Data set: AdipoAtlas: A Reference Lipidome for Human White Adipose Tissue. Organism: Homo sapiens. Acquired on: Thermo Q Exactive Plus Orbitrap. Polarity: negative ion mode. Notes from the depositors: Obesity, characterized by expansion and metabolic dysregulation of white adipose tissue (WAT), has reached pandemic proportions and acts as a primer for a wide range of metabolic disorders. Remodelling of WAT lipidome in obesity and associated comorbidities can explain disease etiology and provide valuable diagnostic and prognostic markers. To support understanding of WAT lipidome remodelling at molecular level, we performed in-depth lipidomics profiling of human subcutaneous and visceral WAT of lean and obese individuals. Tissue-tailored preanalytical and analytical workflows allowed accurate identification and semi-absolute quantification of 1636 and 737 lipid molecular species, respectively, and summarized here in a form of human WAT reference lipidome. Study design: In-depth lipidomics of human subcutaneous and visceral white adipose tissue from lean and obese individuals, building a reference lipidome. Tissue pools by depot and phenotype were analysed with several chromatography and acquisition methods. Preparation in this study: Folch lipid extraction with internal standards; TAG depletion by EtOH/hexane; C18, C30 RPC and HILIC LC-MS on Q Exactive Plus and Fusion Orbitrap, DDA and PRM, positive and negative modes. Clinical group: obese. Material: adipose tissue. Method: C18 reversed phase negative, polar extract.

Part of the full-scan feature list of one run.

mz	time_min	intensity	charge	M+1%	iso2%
163.061	1.00	1.4e5	-	-	-
128.035	1.00	1.0e5	-	-	-
146.983	1.00	8.3e4	-	-	-
363.127	1.00	8.2e4	-	-	-
894.841	1.00	7.7e4	-	-	-
168.989	1.00	6.6e4	-	-	-
817.824	1.00	4.8e4	-	-	-
104.021	1.00	4.6e4	-	-	-
861.850	1.00	3.9e4	-	-	-
112.988	1.01	2.8e5	-	-	-
204.124	1.01	1.5e5	-	-	-
292.987	1.01	1.2e5	-	-	-
224.999	1.01	9.5e4	-	-	-
787.846	1.01	9.4e4	-	-	-
753.851	1.01	8.8e4	-	-	-
171.027	1.01	8.3e4	-	-	-
672.859	1.01	8.0e4	-	-	-
130.087	1.01	7.0e4	-	-	-
195.066	1.01	6.4e4	-	-	-
128.959	1.01	6.2e4	-	-	-
920.804	1.01	5.7e4	-	-	-
112.947	1.01	5.2e4	-	-	-
142.996	1.01	4.6e4	-	-	-
962.828	1.01	4.5e4	-	-	-
179.057	1.02	2.3e5	-	-	-
164.071	1.02	1.3e5	-	-	-
133.050	1.02	4.5e4	-	-	-
890.826	1.02	4.1e4	-	-	-
187.022	1.02	4.1e4	-	-	-
183.027	1.02	4.0e4	-	-	-
276.956	1.03	2.2e5	-	-	-
278.954	1.03	1.4e5	-	-	-
212.963	1.03	9.7e4	-	-	-
758.866	1.03	7.9e4	-	-	-
346.196	1.03	6.4e4	-	-	-
143.035	1.03	5.8e4	-	-	-
176.896	1.03	5.5e4	-	-	-
112.004	1.03	3.8e4	-	-	-
157.012	1.04	6.4e5	1	4	-
241.069	1.04	1.8e5	-	-	-
444.094	1.04	7.9e4	-	-	-
246.950	1.04	7.7e4	-	-	-
826.854	1.04	7.4e4	-	-	-
740.846	1.04	5.4e4	-	-	-
111.009	1.04	4.0e4	-	-	-
245.103	1.04	4.0e4	-	-	-
174.899	1.04	1.5e5	-	-	-
928.835	1.04	1.4e5	-	-	-
138.913	1.04	7.3e4	-	-	-
232.929	1.04	6.6e4	-	-	-
690.880	1.04	5.8e4	-	-	-
1132.795	1.04	4.8e4	-	-	-
187.061	1.04	3.9e4	-	-	-
725.876	1.05	7.2e4	-	-	-
174.898	1.05	5.9e4	-	-	-
160.975	1.05	4.5e4	-	-	-
253.069	1.05	4.4e4	-	-	-
172.900	1.06	3.2e5	-	-	-
141.895	1.06	9.0e4	-	-	-
214.960	1.06	6.9e4	-	-	-
145.031	1.06	4.6e4	-	-	-
309.057	1.06	4.5e4	-	-	-
143.939	1.06	4.2e4	-	-	-
213.015	1.07	4.4e5	1	9	-
139.897	1.07	2.1e5	-	-	-
174.085	1.07	1.1e5	-	-	-
189.057	1.07	7.9e4	-	-	-
215.054	1.07	6.6e4	-	-	-
213.038	1.07	6.0e4	-	-	-
169.050	1.07	5.7e4	-	-	-
227.054	1.07	5.0e4	-	-	-
174.002	1.07	4.9e4	-	-	-
446.092	1.07	4.9e4	-	-	-
115.040	1.08	3.1e5	-	-	-
996.822	1.08	9.4e4	-	-	-
105.017	1.08	8.5e4	-	-	-
138.056	1.08	6.9e4	-	-	-
159.939	1.08	4.8e4	-	-	-
402.178	1.09	9.5e4	-	-	-
382.057	1.09	6.9e4	-	-	-
189.077	1.09	5.4e4	-	-	-
135.011	1.09	4.2e4	-	-	-
173.082	1.10	1.0e6	-	-	-
129.056	1.10	3.8e5	1	7	21
161.082	1.10	1.5e5	-	-	-
274.962	1.10	1.4e5	-	-	-
150.056	1.10	5.7e4	-	-	-
700.911	1.10	4.8e4	-	-	-
241.125	1.10	4.7e4	-	-	-
114.024	1.10	4.4e4	-	-	-
147.066	1.11	3.0e5	-	-	-
103.040	1.11	1.8e5	-	-	-
217.108	1.11	1.6e5	-	-	-
159.066	1.11	1.4e5	-	-	-
215.092	1.11	1.4e5	-	-	-
360.974	1.11	1.3e5	-	-	-
145.050	1.11	1.2e5	-	-	-
496.949	1.11	1.1e5	-	-	-
260.069	1.11	1.0e5	-	-	-
157.050	1.11	9.3e4	-	-	-
632.924	1.11	8.1e4	-	-	-
306.880	1.11	7.9e4	-	-	-
203.092	1.11	7.4e4	-	-	-
201.077	1.11	7.2e4	-	-	-
185.043	1.11	5.8e4	-	-	-
271.166	1.11	5.3e4	-	-	-
241.108	1.11	5.2e4	-	-	-
113.061	1.11	4.8e4	-	-	-
181.051	1.11	4.6e4	-	-	-
239.093	1.11	4.1e4	-	-	-
196.025	1.11	6.3e5	1	9	-
117.056	1.11	2.7e5	-	-	-
171.947	1.11	1.3e5	-	-	-
255.085	1.11	6.2e4	-	-	-
257.103	1.11	5.9e4	-	-	-
304.881	1.11	5.7e4	-	-	-
405.020	1.11	4.9e4	-	-	-
126.031	1.11	4.8e4	-	-	-
158.082	1.11	4.3e4	-	-	-
315.099	1.11	3.9e4	-	-	-
802.815	1.11	3.8e4	-	-	-
115.021	1.12	1.6e5	-	-	-
428.961	1.12	1.1e5	-	-	-
564.936	1.12	8.9e4	-	-	-
127.040	1.12	8.1e4	-	-	-
650.868	1.12	6.6e4	-	-	-
183.066	1.12	6.5e4	-	-	-
206.082	1.12	5.2e4	-	-	-
127.076	1.12	4.1e4	-	-	-
718.856	1.13	5.0e4	-	-	-
227.092	1.13	4.8e4	-	-	-
143.071	1.14	2.9e5	1	9	-
160.935	1.14	1.9e5	-	-	-
229.108	1.14	7.5e4	-	-	-
172.098	1.14	6.6e4	-	-	-
186.077	1.14	4.1e4	-	-	-
146.025	1.14	3.9e4	-	-	-
260.932	1.15	1.0e6	1	11	59
286.135	1.15	1.0e5	-	-	-
135.045	1.15	8.4e4	-	-	-
734.828	1.15	5.0e4	-	-	-
125.061	1.15	4.3e4	-	-	-
386.858	1.15	3.8e4	-	-	-
121.029	1.16	9.1e5	-	-	-
388.996	1.16	5.8e5	1	17	52
185.082	1.16	2.5e5	-	-	-
180.016	1.16	1.7e5	-	-	-
137.024	1.16	1.7e5	-	-	-
530.866	1.16	1.6e5	-	-	-
171.066	1.16	1.4e5	-	-	-
598.853	1.16	1.3e5	-	-	-
264.927	1.16	1.3e5	-	-	-
167.071	1.16	1.1e5	-	-	-
666.841	1.16	1.1e5	-	-	-
197.082	1.16	8.5e4	-	-	-
220.101	1.16	8.1e4	-	-	-
188.101	1.16	7.5e4	-	-	-
326.062	1.16	6.1e4	-	-	-
392.895	1.16	5.3e4	-	-	-
141.056	1.16	4.5e4	-	-	-
199.097	1.17	1.9e5	1	13	-
514.893	1.17	1.4e5	-	-	-
582.881	1.17	1.1e5	-	-	-
259.119	1.17	5.1e4	-	-	-
193.090	1.17	4.6e4	-	-	-
245.956	1.17	4.4e4	-	-	-
464.878	1.17	3.8e4	-	-	-
208.073	1.17	3.7e4	-	-	-
198.041	1.17	1.3e5	-	-	-
144.045	1.17	1.1e5	-	-	-
236.078	1.17	1.1e5	-	-	-
207.060	1.17	8.3e4	-	-	-
394.891	1.18	6.5e5	1	8	12
325.059	1.18	4.3e5	-	-	-
201.113	1.18	2.5e5	-	-	-
213.113	1.18	1.3e5	-	-	-
362.941	1.18	9.3e4	-	-	-
231.124	1.18	7.9e4	-	-	-
199.059	1.18	7.1e4	-	-	-
183.005	1.18	5.4e4	-	-	-
391.998	1.18	4.6e4	-	-	-
327.055	1.18	4.2e4	-	-	-
163.033	1.19	8.9e5	1	9	4
151.040	1.19	1.9e5	-	-	-
462.878	1.19	1.7e5	-	-	-
446.906	1.19	1.4e5	-	-	-
155.071	1.19	8.3e4	-	-	-
122.033	1.19	6.8e4	-	-	-
219.060	1.19	6.0e4	-	-	-
407.207	1.19	5.4e4	-	-	-
322.904	1.19	5.4e4	-	-	-
179.071	1.19	5.0e4	-	-	-
191.932	1.19	4.5e4	-	-	-
390.892	1.19	4.2e4	-	-	-
131.071	1.20	6.9e5	1	8	-
187.097	1.20	6.8e5	-	-	-
175.097	1.20	1.9e5	-	-	-
226.971	1.20	1.6e5	-	-	-
270.961	1.20	1.1e5	-	-	-
228.969	1.20	8.6e4	-	-	-
